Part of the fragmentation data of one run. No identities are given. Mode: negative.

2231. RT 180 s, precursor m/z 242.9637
```
{42.002, 100}
{43.000, 67}
{78.960, 100}
{82.025, 33}
{110.021, 33}
{205.065, 33}
{224.957, 33}
```

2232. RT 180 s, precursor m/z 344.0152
```
{94.924, 50}
{186.050, 50}
{214.049, 50}
{230.137, 50}
{230.152, 50}
{308.045, 100}
```

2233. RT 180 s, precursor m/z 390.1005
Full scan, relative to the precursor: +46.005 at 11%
```
{75.008, 33}
{85.031, 16}
{101.003, 16}
{142.063, 16}
{178.974, 16}
{186.050, 33}
{204.060, 16}
{230.061, 82}
{256.086, 16}
{272.072, 100}
{288.052, 16}
{302.079, 16}
{329.081, 16}
{330.086, 16}
{344.083, 66}
{344.099, 49}
```

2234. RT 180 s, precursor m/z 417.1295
```
{142.066, 50}
{230.061, 100}
{272.075, 50}
{281.248, 50}
{287.051, 100}
{287.070, 50}
{303.098, 50}
{330.079, 50}
{344.091, 100}
{390.111, 50}
```

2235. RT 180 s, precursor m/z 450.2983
```
{78.960, 25}
{92.926, 25}
{134.045, 50}
{196.040, 50}
{224.064, 25}
{253.218, 75}
{318.876, 25}
{340.151, 25}
{407.097, 25}
{417.123, 50}
{432.898, 50}
{433.091, 25}
{450.292, 100}
```

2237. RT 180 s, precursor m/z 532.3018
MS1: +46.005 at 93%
```
{148.045, 6}
{210.838, 6}
{224.071, 18}
{253.216, 12}
{255.212, 6}
{255.232, 100}
{256.225, 6}
{256.243, 6}
{305.242, 12}
{305.255, 12}
{307.259, 6}
{335.302, 18}
{450.289, 6}
{452.289, 6}
{478.286, 6}
{480.316, 74}
{481.290, 6}
{482.311, 18}
```

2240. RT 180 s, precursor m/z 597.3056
```
{119.023, 6}
{152.990, 13}
{281.246, 100}
{282.234, 6}
{283.264, 26}
{303.230, 19}
{313.029, 6}
{366.974, 6}
{419.261, 13}
{437.256, 13}
{479.242, 6}
{506.330, 85}
{507.323, 13}
{508.337, 32}
{509.313, 6}
{519.284, 13}
{558.232, 6}
```

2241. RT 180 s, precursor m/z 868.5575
```
{281.255, 5}
{495.162, 5}
{506.314, 14}
{597.284, 14}
{597.325, 5}
{832.568, 18}
{868.550, 100}
```

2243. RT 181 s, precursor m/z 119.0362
```
{58.838, 2}
{59.017, 100}
```

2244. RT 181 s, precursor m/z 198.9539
```
{43.001, 100}
{59.009, 25}
{59.019, 50}
{120.042, 50}
{162.934, 50}
{163.043, 50}
{163.052, 25}
{163.839, 25}
{180.947, 25}
```

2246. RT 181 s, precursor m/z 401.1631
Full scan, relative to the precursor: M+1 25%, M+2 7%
```
{58.028, 2}
{99.058, 4}
{110.037, 2}
{137.020, 2}
{143.046, 19}
{202.036, 2}
{204.064, 2}
{214.060, 10}
{256.313, 4}
{257.110, 100}
{258.111, 2}
{272.068, 2}
{329.055, 2}
{344.096, 2}
{355.043, 2}
{390.091, 2}
```

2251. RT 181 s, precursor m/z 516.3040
```
{142.972, 4}
{193.977, 13}
{195.973, 13}
{223.951, 4}
{224.060, 9}
{241.215, 9}
{246.983, 4}
{248.972, 9}
{266.798, 4}
{281.248, 13}
{299.980, 4}
{303.982, 4}
{411.970, 4}
{464.306, 100}
{464.339, 4}
{465.324, 9}
{466.285, 4}
{466.318, 13}
{466.337, 4}
{506.308, 4}
```

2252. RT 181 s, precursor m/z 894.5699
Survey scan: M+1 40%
```
{59.015, 15}
{266.795, 15}
{464.303, 87}
{466.279, 15}
{466.331, 15}
{858.582, 100}
{858.615, 59}
{858.644, 30}
{859.591, 44}
```

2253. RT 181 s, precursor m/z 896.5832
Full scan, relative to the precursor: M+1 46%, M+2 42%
```
{698.558, 1}
{857.895, 1}
{857.932, 1}
{858.545, 1}
{858.561, 2}
{858.586, 3}
{858.644, 1}
{860.596, 15}
{861.590, 2}
{861.644, 1}
{893.759, 1}
{894.578, 6}
{896.588, 100}
```

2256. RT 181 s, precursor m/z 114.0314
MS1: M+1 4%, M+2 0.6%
```
{42.001, 100}
```

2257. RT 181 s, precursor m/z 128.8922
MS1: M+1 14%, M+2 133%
```
{79.957, 100}
{80.962, 100}
{80.969, 100}
```

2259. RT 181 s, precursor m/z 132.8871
```
{78.961, 20}
{97.930, 100}
```

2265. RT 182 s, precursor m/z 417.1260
```
{59.015, 50}
{75.007, 100}
{142.069, 50}
{198.034, 50}
{230.056, 50}
{286.064, 50}
{287.067, 100}
{288.066, 50}
```

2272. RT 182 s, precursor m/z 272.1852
```
{42.000, 100}
{94.925, 100}
{164.053, 100}
```

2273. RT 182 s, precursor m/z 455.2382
```
{113.024, 25}
{134.051, 25}
{224.946, 50}
{227.203, 100}
{343.094, 25}
{344.096, 50}
{387.166, 25}
```

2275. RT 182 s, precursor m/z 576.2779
```
{281.243, 100}
{301.215, 100}
{371.061, 100}
{492.351, 100}
{526.268, 100}
{526.290, 100}
{566.221, 100}
```

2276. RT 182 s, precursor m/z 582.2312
```
{196.049, 50}
{283.240, 50}
{305.250, 50}
{307.249, 25}
{327.228, 100}
{328.238, 25}
{357.271, 25}
{506.330, 25}
{508.320, 50}
{524.261, 50}
{526.294, 25}
{530.302, 50}
{530.321, 50}
{532.326, 50}
{532.342, 75}
{576.297, 25}
```

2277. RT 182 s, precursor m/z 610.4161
```
{281.241, 33}
{283.240, 33}
{305.242, 100}
{327.233, 67}
{355.258, 33}
{524.268, 100}
{524.313, 33}
{526.268, 33}
{530.314, 100}
{532.310, 33}
{532.339, 33}
{532.358, 33}
{552.289, 33}
{566.412, 33}
{582.184, 33}
{610.421, 33}
```

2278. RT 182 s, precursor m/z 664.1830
```
{508.324, 50}
{552.308, 100}
{610.265, 50}
{610.411, 50}
{664.193, 50}
```

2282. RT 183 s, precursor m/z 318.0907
```
{42.000, 50}
{74.024, 100}
{99.050, 50}
{111.030, 50}
{111.061, 100}
{116.048, 100}
{142.054, 100}
{154.042, 50}
{156.079, 100}
{157.079, 50}
{171.094, 50}
{181.076, 50}
{183.087, 50}
{197.105, 50}
{207.050, 50}
{209.069, 50}
{272.098, 50}
{272.116, 100}
{284.102, 50}
```

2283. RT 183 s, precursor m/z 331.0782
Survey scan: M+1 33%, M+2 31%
```
{42.001, 11}
{42.999, 11}
{78.030, 21}
{78.038, 21}
{94.028, 42}
{97.031, 11}
{110.019, 11}
{112.039, 11}
{122.023, 21}
{124.042, 11}
{142.975, 11}
{144.973, 11}
{154.052, 21}
{198.034, 11}
{214.916, 11}
{230.052, 11}
{232.927, 11}
{240.110, 11}
{241.058, 11}
{241.071, 11}
{258.920, 100}
```

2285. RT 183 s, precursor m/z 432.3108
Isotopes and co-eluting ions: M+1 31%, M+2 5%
```
{74.025, 31}
{149.023, 16}
{151.038, 16}
{198.952, 16}
{258.922, 31}
{269.074, 16}
{297.071, 31}
{297.083, 31}
{397.175, 16}
{432.316, 100}
```

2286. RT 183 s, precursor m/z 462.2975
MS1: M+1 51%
```
{78.961, 14}
{87.978, 7}
{140.009, 14}
{140.979, 14}
{142.969, 7}
{193.977, 27}
{195.975, 20}
{196.038, 60}
{197.982, 14}
{246.978, 7}
{248.972, 7}
{258.933, 7}
{265.248, 7}
{297.074, 7}
{301.974, 7}
{303.984, 7}
{401.229, 7}
{401.246, 20}
{401.260, 7}
{432.302, 34}
{462.304, 100}
```

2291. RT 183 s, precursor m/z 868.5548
```
{255.232, 5}
{480.276, 2}
{480.307, 5}
{480.328, 2}
{680.530, 2}
{698.510, 2}
{698.562, 2}
{810.653, 2}
{832.575, 14}
{833.585, 7}
{860.497, 7}
{860.543, 20}
{860.592, 51}
{861.541, 25}
{861.586, 9}
{861.640, 5}
{865.827, 2}
{868.558, 100}
```

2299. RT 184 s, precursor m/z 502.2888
```
{78.956, 5}
{140.014, 5}
{192.064, 5}
{196.038, 68}
{214.047, 5}
{227.199, 16}
{239.232, 16}
{303.225, 5}
{304.234, 5}
{305.245, 100}
{306.245, 5}
{347.237, 5}
{375.225, 5}
{436.287, 68}
{437.265, 11}
{452.253, 5}
{452.286, 11}
{502.285, 11}
```

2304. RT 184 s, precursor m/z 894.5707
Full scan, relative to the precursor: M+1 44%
```
{283.238, 2}
{303.225, 2}
{327.238, 5}
{329.242, 5}
{530.305, 2}
{552.299, 11}
{552.322, 5}
{554.318, 14}
{555.308, 2}
{834.604, 2}
{858.541, 4}
{858.603, 17}
{859.583, 4}
{891.753, 2}
{894.570, 100}
```

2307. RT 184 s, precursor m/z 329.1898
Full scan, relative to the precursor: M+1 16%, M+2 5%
```
{87.975, 50}
{223.087, 50}
{224.100, 50}
{225.862, 100}
{226.059, 50}
{226.232, 50}
{227.849, 50}
{228.055, 50}
{257.919, 50}
{257.933, 100}
```

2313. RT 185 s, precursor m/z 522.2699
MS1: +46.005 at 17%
```
{140.004, 3}
{196.042, 10}
{224.062, 3}
{253.222, 51}
{279.227, 3}
{281.246, 100}
{282.250, 7}
{297.268, 3}
{343.104, 7}
{344.083, 3}
{462.298, 13}
{462.316, 10}
{464.309, 28}
{478.243, 3}
{478.286, 13}
{478.320, 7}
{479.147, 3}
```

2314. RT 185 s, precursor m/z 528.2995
```
{41.998, 2}
{78.956, 2}
{138.022, 2}
{168.040, 2}
{205.198, 4}
{214.045, 2}
{224.073, 34}
{242.074, 9}
{242.092, 2}
{253.220, 61}
{259.225, 2}
{259.239, 9}
{260.240, 2}
{281.248, 12}
{282.250, 2}
{287.258, 2}
{297.268, 2}
{303.235, 100}
{304.237, 2}
{329.249, 4}
{330.234, 2}
{331.262, 25}
{332.265, 6}
{343.091, 2}
{462.298, 4}
{462.316, 2}
{464.297, 4}
{464.309, 6}
{478.292, 42}
{479.285, 2}
{522.250, 2}
{522.346, 2}
{522.375, 4}
{528.301, 14}
```

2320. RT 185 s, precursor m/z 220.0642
```
{47.001, 100}
```

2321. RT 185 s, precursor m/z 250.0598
```
{82.039, 100}
{82.046, 50}
{218.122, 50}
```

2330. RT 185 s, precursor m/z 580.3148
```
{168.044, 6}
{196.046, 6}
{224.064, 26}
{260.102, 6}
{281.248, 88}
{283.242, 19}
{301.215, 6}
{303.228, 32}
{304.222, 6}
{305.237, 26}
{305.250, 32}
{327.213, 13}
{419.249, 6}
{462.289, 6}
{470.229, 6}
{504.302, 6}
{506.289, 19}
{506.324, 100}
{507.329, 13}
{524.252, 6}
{524.278, 13}
{526.303, 6}
{528.275, 13}
{528.307, 81}
{529.305, 6}
{530.315, 63}
{530.353, 6}
{531.341, 13}
{544.251, 6}
{578.373, 6}
```

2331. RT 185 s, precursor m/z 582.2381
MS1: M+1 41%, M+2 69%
```
{196.040, 26}
{214.039, 9}
{224.058, 9}
{229.190, 9}
{281.241, 35}
{283.238, 35}
{284.232, 9}
{303.233, 17}
{303.242, 9}
{304.227, 9}
{305.230, 17}
{305.250, 43}
{307.261, 9}
{327.241, 70}
{328.238, 17}
{385.186, 35}
{437.262, 17}
{462.289, 9}
{506.289, 9}
{506.330, 55}
{507.326, 9}
{508.336, 26}
{524.281, 100}
{528.284, 17}
{528.307, 35}
{528.336, 9}
{530.272, 9}
{530.305, 35}
{532.332, 17}
{544.290, 9}
{580.372, 9}
{580.402, 17}
{582.232, 43}
```

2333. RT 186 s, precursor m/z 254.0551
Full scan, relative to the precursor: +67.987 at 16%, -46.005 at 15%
```
{110.040, 100}
{131.060, 100}
{197.966, 100}
{199.956, 100}
```

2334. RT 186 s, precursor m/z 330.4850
```
{72.945, 50}
{87.974, 25}
{89.971, 75}
{94.029, 50}
{110.025, 25}
{140.983, 75}
{144.961, 25}
{144.975, 25}
{258.924, 100}
```

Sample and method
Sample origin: Homo sapiens
Instrument: ABI Sciex 6600 TripleTOF
Sample: material: Cultured cells; genotype: circLARP2 knockout; strain: PLC/PRF/5 (PLC) hepatocellular carcinoma cell line; chromatography: HILIC; ACQUITY UPLC BEH Amide (100 x 2.1mm,1.7um)
Data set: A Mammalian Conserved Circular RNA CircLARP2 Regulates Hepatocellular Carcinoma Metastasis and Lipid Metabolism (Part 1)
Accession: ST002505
